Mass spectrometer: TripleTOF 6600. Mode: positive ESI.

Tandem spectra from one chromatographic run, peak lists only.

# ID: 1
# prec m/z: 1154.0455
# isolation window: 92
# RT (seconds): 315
#m/z (Th), RelativeIntensity
1173.474, 100
1174.485, 90
1008.141, 57
936.353, 40
465.160, 39
1059.192, 37
501.140, 33
958.131, 33
911.113, 32
501.218, 31
1155.256, 30
1010.338, 30
971.884, 30
949.199, 29
747.122, 29
933.420, 29
919.281, 29
998.768, 28
660.229, 28
656.232, 27
400.171, 27
1052.382, 27
873.338, 26
979.550, 26
874.510, 25
700.296, 24
479.141, 23
1054.440, 23
1023.842, 23
984.662, 22
973.110, 22
971.162, 22
545.153, 22
963.300, 22
959.355, 22
947.089, 22

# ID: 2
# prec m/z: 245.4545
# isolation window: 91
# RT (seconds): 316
#m/z (Th), RelativeIntensity
259.083, 100
267.073, 60
216.108, 45
240.112, 34
235.082, 31
223.061, 30
245.184, 24
280.655, 20
235.425, 19
259.586, 17
248.106, 16
279.154, 15
285.114, 15
217.106, 14
251.093, 14
281.047, 13
330.164, 13
312.152, 13
149.020, 12
182.959, 12
207.031, 11
219.422, 10
205.082, 10
267.575, 9
223.987, 9
186.098, 9
268.074, 8
429.208, 7
239.086, 7
216.609, 7
240.612, 6
243.074, 6
244.088, 6
260.084, 6
141.955, 6
230.888, 6

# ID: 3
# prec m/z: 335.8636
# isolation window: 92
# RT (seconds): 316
#m/z (Th), RelativeIntensity
333.660, 100
352.632, 43
334.159, 33
281.048, 25
297.080, 18
207.077, 16
150.055, 16
360.620, 14
344.647, 13
173.125, 13
353.134, 13
299.627, 11
334.658, 11
517.256, 10
345.641, 10
104.050, 10
499.244, 8
282.049, 8
201.120, 7
301.137, 7
299.068, 6
341.656, 6
298.081, 6
330.164, 6
481.234, 6
312.006, 5
345.150, 5
371.193, 5
460.239, 5
312.150, 4
361.122, 4
466.191, 4
308.084, 4
283.047, 4
442.224, 4
353.634, 4

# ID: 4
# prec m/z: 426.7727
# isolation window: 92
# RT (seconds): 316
#m/z (Th), RelativeIntensity
443.191, 100
262.117, 38
234.122, 37
388.213, 22
444.192, 20
429.206, 7
426.164, 6
389.213, 6
329.148, 6
399.195, 5
465.170, 5
460.235, 5
235.121, 5
263.118, 4
120.077, 4
409.131, 4
466.186, 4
217.095, 4
182.078, 3
425.180, 3
588.329, 3
445.195, 3
442.224, 3
423.233, 3
386.199, 3
404.208, 3
489.783, 3
394.732, 3
430.203, 2
479.211, 2
423.579, 2
390.217, 2
424.220, 2
437.907, 2
367.128, 2
136.073, 2

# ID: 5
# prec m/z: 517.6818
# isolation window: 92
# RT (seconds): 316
#m/z (Th), RelativeIntensity
479.217, 100
312.154, 57
263.142, 44
330.164, 39
480.217, 21
217.080, 19
560.302, 11
199.069, 10
501.196, 10
313.155, 9
495.208, 8
481.217, 8
189.084, 8
461.203, 8
284.159, 7
331.166, 6
264.143, 5
150.056, 4
441.799, 4
342.175, 4
243.107, 3
561.306, 3
302.169, 3
517.167, 2
144.062, 2
502.201, 2
496.210, 2

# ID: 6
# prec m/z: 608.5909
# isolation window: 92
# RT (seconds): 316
#m/z (Th), RelativeIntensity
582.288, 100
182.079, 52
637.373, 47
641.321, 41
815.338, 37
598.252, 33
943.400, 33
700.307, 27
601.351, 27
816.344, 25
489.108, 24
583.281, 21
400.182, 21
798.390, 20
527.051, 20
513.260, 19
604.264, 19
572.311, 18
768.333, 18
414.193, 17
427.103, 17
619.357, 17
511.083, 16
473.137, 16
614.226, 16
704.259, 16
588.312, 15
479.220, 15
312.153, 15
653.302, 14
496.240, 14
514.263, 14
599.254, 14
587.265, 14
301.112, 14
728.342, 14

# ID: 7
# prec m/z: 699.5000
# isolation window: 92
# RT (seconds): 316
#m/z (Th), RelativeIntensity
666.310, 100
688.290, 34
667.312, 33
442.227, 28
460.235, 24
371.189, 17
710.270, 16
424.217, 14
466.192, 13
668.310, 10
379.159, 9
201.121, 9
689.296, 9
499.246, 8
242.110, 8
517.256, 7
353.179, 6
659.361, 6
182.079, 6
682.298, 6
690.288, 6
329.144, 6
630.284, 6
443.229, 6
432.240, 5
815.332, 5
704.259, 5
461.237, 5
481.231, 5
389.199, 5
173.126, 5
278.114, 5
648.296, 5
270.141, 4
372.193, 4
288.152, 4

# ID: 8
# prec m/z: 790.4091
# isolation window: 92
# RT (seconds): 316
#m/z (Th), RelativeIntensity
622.190, 100
713.163, 95
670.165, 94
684.132, 91
710.268, 87
797.466, 76
793.142, 75
400.178, 63
598.245, 62
788.451, 60
658.219, 58
731.142, 58
628.202, 57
832.400, 56
795.151, 53
724.972, 52
668.171, 52
715.144, 52
810.360, 51
816.346, 50
654.119, 50
698.123, 50
693.419, 49
517.118, 49
720.158, 48
714.556, 47
683.145, 45
1151.524, 45
796.194, 45
667.169, 43
659.849, 43
657.157, 43
682.152, 42
517.172, 41
1161.551, 41
611.047, 40

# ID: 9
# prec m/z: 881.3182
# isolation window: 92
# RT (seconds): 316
#m/z (Th), RelativeIntensity
400.182, 100
1173.486, 99
329.142, 67
182.079, 64
513.267, 60
1174.490, 59
943.397, 58
1072.442, 55
700.309, 53
641.320, 46
815.333, 43
301.110, 36
414.195, 33
283.126, 31
1175.504, 30
926.383, 28
1073.434, 27
881.038, 27
880.699, 27
816.340, 26
372.185, 25
613.279, 24
514.263, 24
881.372, 23
974.410, 23
215.099, 22
944.405, 22
468.245, 21
891.373, 20
136.073, 19
927.366, 19
474.186, 19
642.321, 18
129.098, 18
804.342, 18
401.182, 18

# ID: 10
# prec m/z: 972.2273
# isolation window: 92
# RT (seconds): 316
#m/z (Th), RelativeIntensity
473.140, 100
523.178, 71
971.546, 64
770.977, 59
702.870, 59
1081.352, 57
943.450, 51
780.067, 51
797.904, 49
774.136, 49
929.510, 48
902.916, 48
710.271, 46
821.934, 45
972.517, 44
785.103, 44
929.315, 44
901.884, 43
857.011, 42
840.697, 41
826.947, 41
628.217, 40
769.985, 40
941.302, 39
545.159, 39
495.124, 39
660.225, 39
904.903, 38
714.298, 38
713.123, 38
1123.298, 37
832.167, 37
944.417, 37
927.507, 36
799.063, 36
792.036, 36

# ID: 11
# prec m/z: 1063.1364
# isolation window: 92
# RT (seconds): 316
#m/z (Th), RelativeIntensity
501.130, 100
842.189, 76
889.167, 71
929.745, 66
1136.852, 66
847.504, 63
667.256, 62
949.500, 60
888.133, 58
876.527, 58
584.246, 58
630.207, 57
400.181, 57
820.224, 56
765.693, 54
961.435, 54
958.485, 54
952.030, 54
1073.457, 54
937.157, 53
927.500, 53
487.161, 53
921.411, 53
904.164, 52
781.965, 52
840.577, 51
956.137, 51
938.858, 50
931.986, 50
814.171, 50
813.070, 50
1050.661, 49
913.841, 49
912.166, 49
903.330, 49
783.993, 49

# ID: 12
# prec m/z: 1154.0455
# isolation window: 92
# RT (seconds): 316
#m/z (Th), RelativeIntensity
1043.141, 100
704.253, 99
971.956, 93
688.280, 92
604.269, 76
1174.497, 71
598.237, 71
899.384, 68
1167.297, 63
908.489, 62
892.405, 62
605.266, 61
999.047, 59
968.396, 58
964.989, 58
956.099, 57
511.082, 56
660.252, 56
545.159, 55
1078.397, 54
1032.421, 53
1063.491, 50
932.460, 50
1045.142, 50
710.286, 50
889.947, 49
956.475, 48
638.151, 47
634.212, 47
780.058, 46
1010.248, 46
991.374, 45
987.932, 45
594.250, 45
965.867, 45
959.888, 45

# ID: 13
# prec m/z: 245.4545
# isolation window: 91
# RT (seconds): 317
#m/z (Th), RelativeIntensity
259.085, 100
280.655, 92
267.071, 69
235.423, 54
240.110, 46
216.111, 41
429.206, 35
219.423, 34
285.116, 33
223.062, 31
235.082, 25
281.156, 22
259.585, 21
243.104, 18
248.108, 18
245.183, 17
291.638, 16
217.107, 15
312.153, 15
251.094, 14
149.021, 14
279.155, 13
235.759, 13
281.050, 13
268.070, 12
342.175, 12
330.162, 12
240.751, 12
207.030, 11
182.959, 11
132.099, 11
215.127, 11
205.083, 10
223.985, 10
285.615, 10
267.576, 10

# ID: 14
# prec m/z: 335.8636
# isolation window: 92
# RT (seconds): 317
#m/z (Th), RelativeIntensity
333.659, 100
352.633, 35
334.163, 25
299.626, 17
150.056, 14
281.048, 13
207.077, 13
360.619, 12
173.125, 12
353.135, 10
517.260, 10
344.644, 10
297.081, 9
104.051, 9
334.662, 8
345.639, 8
201.121, 8
499.247, 8
341.655, 6
442.227, 5
481.237, 5
300.129, 5
466.192, 5
282.049, 4
353.636, 4
371.189, 4
460.238, 4
361.122, 4
301.137, 3
307.614, 3
338.105, 3
345.143, 3
324.653, 3
424.215, 3
361.621, 3
312.007, 3

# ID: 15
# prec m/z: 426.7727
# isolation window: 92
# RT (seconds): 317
#m/z (Th), RelativeIntensity
443.190, 100
429.204, 63
460.238, 43
262.117, 36
388.212, 36
234.121, 35
466.195, 28
444.195, 24
442.225, 20
399.192, 18
430.206, 16
389.215, 13
423.235, 11
461.238, 11
243.106, 10
424.222, 9
489.788, 8
342.176, 8
390.226, 8
441.798, 8
479.217, 8
329.146, 7
588.339, 7
412.181, 7
406.206, 7
411.199, 7
187.142, 6
437.901, 6
413.577, 6
467.195, 6
384.179, 6
413.806, 6
419.505, 6
398.840, 6
409.142, 5
490.278, 5

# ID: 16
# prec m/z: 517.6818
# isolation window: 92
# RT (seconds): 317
#m/z (Th), RelativeIntensity
479.216, 100
312.154, 56
560.302, 54
263.141, 42
330.164, 38
480.219, 23
217.080, 18
342.175, 15
243.107, 15
561.304, 14
495.210, 10
481.218, 9
199.069, 9
501.196, 9
313.154, 8
461.204, 8
189.084, 8
284.158, 7
331.166, 6
264.142, 5
429.207, 4
150.055, 4
517.256, 4
441.799, 4
562.306, 3
302.170, 3
502.199, 3
343.177, 2
499.250, 2
517.168, 2
144.063, 2

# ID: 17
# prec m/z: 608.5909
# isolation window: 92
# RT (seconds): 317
#m/z (Th), RelativeIntensity
582.282, 100
637.372, 63
598.249, 34
601.354, 34
583.287, 25
614.222, 24
591.257, 18
704.251, 16
584.264, 15
638.370, 15
619.355, 15
479.216, 15
604.269, 14
560.304, 13
613.218, 13
568.234, 13
616.224, 13
605.266, 11
489.104, 11
602.351, 10
533.133, 9
473.133, 9
630.221, 9
355.066, 8
342.171, 8
653.347, 8
599.254, 7
815.340, 7
411.266, 7
592.261, 7
400.179, 6
700.310, 6
569.243, 6
182.080, 6
615.217, 6
243.107, 6

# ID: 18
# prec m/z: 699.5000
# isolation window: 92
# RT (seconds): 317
#m/z (Th), RelativeIntensity
666.309, 100
667.313, 31
442.227, 31
688.291, 30
460.235, 25
371.190, 19
424.215, 18
466.194, 14
201.121, 12
668.311, 11
379.163, 11
659.355, 10
517.261, 9
689.293, 9
710.272, 8
499.246, 8
648.298, 7
242.111, 7
630.289, 7
704.263, 6
173.125, 6
278.115, 6
353.179, 6
270.142, 6
443.228, 6
389.199, 6
461.240, 6
682.307, 6
207.079, 5
481.238, 5
432.240, 5
660.231, 5
690.290, 5
372.192, 5
288.151, 4
430.173, 4

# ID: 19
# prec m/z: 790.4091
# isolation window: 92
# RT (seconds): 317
#m/z (Th), RelativeIntensity
720.166, 100
684.139, 99
622.182, 89
713.150, 86
714.137, 70
793.152, 68
678.098, 63
668.177, 61
630.222, 60
710.275, 58
646.181, 58
654.126, 55
644.165, 55
628.202, 54
638.165, 52
794.144, 50
788.454, 50
728.229, 49
772.045, 48
623.180, 47
735.159, 47
683.137, 46
721.174, 46
660.222, 45
777.157, 45
686.163, 45
672.967, 45
986.514, 44
658.203, 44
697.135, 44
691.209, 41
629.230, 41
687.134, 40
598.256, 40
721.050, 39
749.118, 39

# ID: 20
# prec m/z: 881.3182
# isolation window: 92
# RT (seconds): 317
#m/z (Th), RelativeIntensity
1173.484, 100
400.178, 67
182.077, 50
513.260, 49
1174.486, 48
641.320, 47
329.141, 42
943.399, 40
1072.434, 40
815.333, 36
700.314, 28
283.127, 27
624.287, 25
891.374, 25
881.023, 23
414.198, 23
892.374, 21
215.096, 20
1055.404, 19
1175.489, 19
873.354, 19
514.264, 17
165.051, 17
485.267, 16
372.186, 16
401.176, 16
731.291, 15
1073.443, 15
944.401, 15
474.183, 15
701.116, 14
728.342, 14
992.412, 14
613.272, 14
816.331, 14
882.386, 13

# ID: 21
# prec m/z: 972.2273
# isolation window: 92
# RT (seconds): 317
#m/z (Th), RelativeIntensity
971.519, 100
767.080, 79
660.230, 61
622.193, 55
748.234, 52
927.493, 45
801.102, 44
666.551, 43
769.184, 43
973.539, 41
704.264, 39
630.213, 39
710.267, 38
790.056, 37
945.505, 37
473.131, 36
788.005, 35
860.262, 35
829.674, 34
809.030, 34
806.545, 34
755.962, 33
754.904, 33
929.959, 33
929.484, 33
912.007, 32
604.264, 32
887.420, 32
883.999, 32
692.091, 31
848.382, 31
750.078, 31
830.601, 31
744.109, 31
807.535, 30
789.004, 30

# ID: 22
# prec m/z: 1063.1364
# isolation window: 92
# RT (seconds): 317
#m/z (Th), RelativeIntensity
1105.574, 100
1106.592, 42
921.241, 35
852.943, 34
909.668, 32
1105.617, 30
836.243, 30
1106.571, 28
884.041, 28
907.733, 26
604.302, 25
598.233, 25
848.067, 25
828.469, 24
907.990, 24
704.267, 24
774.516, 24
630.211, 23
919.943, 23
913.225, 23
904.854, 23
893.924, 23
710.270, 23
843.004, 22
836.025, 22
789.088, 22
636.214, 21
741.199, 21
905.011, 20
875.904, 20
1106.720, 20
822.471, 20
638.182, 19
604.163, 19
582.267, 18
950.027, 18

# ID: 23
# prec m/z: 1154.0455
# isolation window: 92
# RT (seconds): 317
#m/z (Th), RelativeIntensity
604.268, 100
1195.529, 82
710.269, 70
704.257, 67
902.817, 66
688.297, 65
946.365, 63
1017.928, 59
950.661, 57
867.094, 55
598.242, 54
964.782, 47
952.180, 47
1194.492, 47
905.027, 46
903.334, 46
864.530, 45
622.177, 42
966.408, 42
953.500, 42
1194.557, 41
545.167, 40
959.422, 39
836.877, 39
837.002, 39
660.238, 39
835.123, 39
501.131, 38
885.221, 38
1011.131, 38
873.008, 38
605.258, 38
856.431, 37
853.085, 37
846.130, 37
949.919, 37

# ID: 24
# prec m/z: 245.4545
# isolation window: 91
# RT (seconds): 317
#m/z (Th), RelativeIntensity
280.654, 100
429.204, 38
235.424, 38
259.083, 35
267.069, 29
219.424, 24
281.156, 23
285.113, 22
291.637, 19
240.109, 18
223.060, 18
216.108, 16
243.106, 16
342.174, 14
411.195, 10
235.759, 10
292.637, 10
132.099, 9
279.154, 9
281.047, 9
235.082, 9
207.030, 8
240.747, 8
149.020, 8
430.207, 7
217.105, 7
292.142, 7
219.755, 7
215.121, 7
412.185, 7
248.105, 6
219.133, 6
182.959, 6
245.183, 6
259.581, 6
239.086, 6

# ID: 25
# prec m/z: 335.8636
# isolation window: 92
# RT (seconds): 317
#m/z (Th), RelativeIntensity
333.659, 100
352.632, 38
299.627, 29
334.162, 26
150.056, 17
360.621, 16
173.126, 14
207.077, 14
353.133, 13
344.645, 12
281.049, 12
517.257, 11
334.659, 10
104.050, 9
499.247, 9
201.120, 9
341.655, 9
345.637, 8
297.080, 8
300.127, 8
307.614, 6
442.225, 6
361.119, 5
460.236, 5
481.236, 5
466.192, 5
371.188, 4
345.146, 4
342.164, 4
353.632, 4
312.006, 4
455.153, 4
282.050, 4
346.141, 3
361.618, 3
488.172, 3

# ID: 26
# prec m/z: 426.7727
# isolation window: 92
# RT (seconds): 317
#m/z (Th), RelativeIntensity
429.206, 100
398.847, 60
443.186, 54
399.182, 48
460.236, 36
466.195, 25
388.209, 25
187.141, 22
430.205, 22
442.227, 21
243.103, 18
262.117, 16
234.121, 15
390.226, 14
342.174, 14
444.189, 13
389.214, 11
411.195, 11
412.179, 10
399.516, 10
490.697, 10
424.219, 9
445.789, 8
441.802, 8
319.586, 7
461.240, 7
431.203, 7
489.776, 7
413.809, 6
445.115, 6
490.284, 6
491.199, 6
544.194, 6
173.124, 6
443.226, 6
468.226, 6

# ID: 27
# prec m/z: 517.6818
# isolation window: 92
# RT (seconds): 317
#m/z (Th), RelativeIntensity
560.301, 100
479.214, 62
312.153, 32
342.174, 27
243.107, 27
561.303, 27
263.139, 26
330.162, 23
480.217, 12
217.079, 12
429.208, 8
495.207, 7
199.068, 6
501.195, 6
313.155, 5
517.258, 5
481.224, 5
461.201, 5
441.796, 5
562.303, 5
343.175, 5
189.084, 5
553.290, 4
284.157, 4
331.165, 4
264.142, 3
553.789, 3
150.054, 3
244.108, 3
226.079, 3
499.248, 3
325.148, 2
543.272, 2
442.800, 2
445.793, 2
132.073, 2

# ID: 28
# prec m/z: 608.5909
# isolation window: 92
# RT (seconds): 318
#m/z (Th), RelativeIntensity
582.282, 100
637.376, 58
598.246, 45
601.350, 26
583.284, 22
591.257, 21
638.375, 20
614.216, 19
613.212, 17
604.260, 16
560.301, 13
619.360, 13
704.257, 12
599.250, 11
568.233, 11
633.297, 11
584.266, 9
602.355, 9
605.262, 8
615.225, 7
980.389, 6
316.182, 6
187.140, 6
569.237, 6
616.217, 5
705.270, 5
342.174, 5
411.260, 5
653.342, 5
641.116, 5
469.194, 5
597.766, 5
1173.483, 5
639.369, 5
981.405, 4
667.298, 4

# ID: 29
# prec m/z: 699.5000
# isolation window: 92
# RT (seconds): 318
#m/z (Th), RelativeIntensity
666.311, 100
442.227, 29
667.313, 28
460.237, 24
688.290, 23
371.191, 18
424.215, 16
466.194, 14
201.121, 12
668.311, 11
379.161, 10
517.258, 10
499.248, 9
682.302, 8
630.288, 7
689.289, 7
659.355, 7
242.112, 6
443.229, 6
648.297, 6
389.199, 6
481.236, 6
432.239, 5
270.143, 5
207.076, 5
278.115, 5
704.254, 5
173.126, 5
353.179, 5
461.238, 5
690.282, 4
288.152, 4
710.270, 4
660.231, 4
425.216, 4
372.193, 4

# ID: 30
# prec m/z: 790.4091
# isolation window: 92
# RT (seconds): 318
#m/z (Th), RelativeIntensity
622.186, 100
638.163, 71
710.276, 70
793.135, 70
684.144, 57
713.140, 53
727.153, 50
719.157, 47
690.149, 45
660.154, 44
653.118, 42
654.125, 41
604.257, 40
986.514, 40
669.169, 38
652.227, 34
672.144, 34
704.267, 33
794.134, 33
658.215, 33
652.191, 33
699.178, 32
698.168, 31
728.157, 31
637.118, 31
655.127, 30
568.236, 30
640.181, 30
682.227, 30
629.199, 30
718.084, 30
643.997, 29
785.391, 29
725.183, 29
674.165, 29
711.152, 29
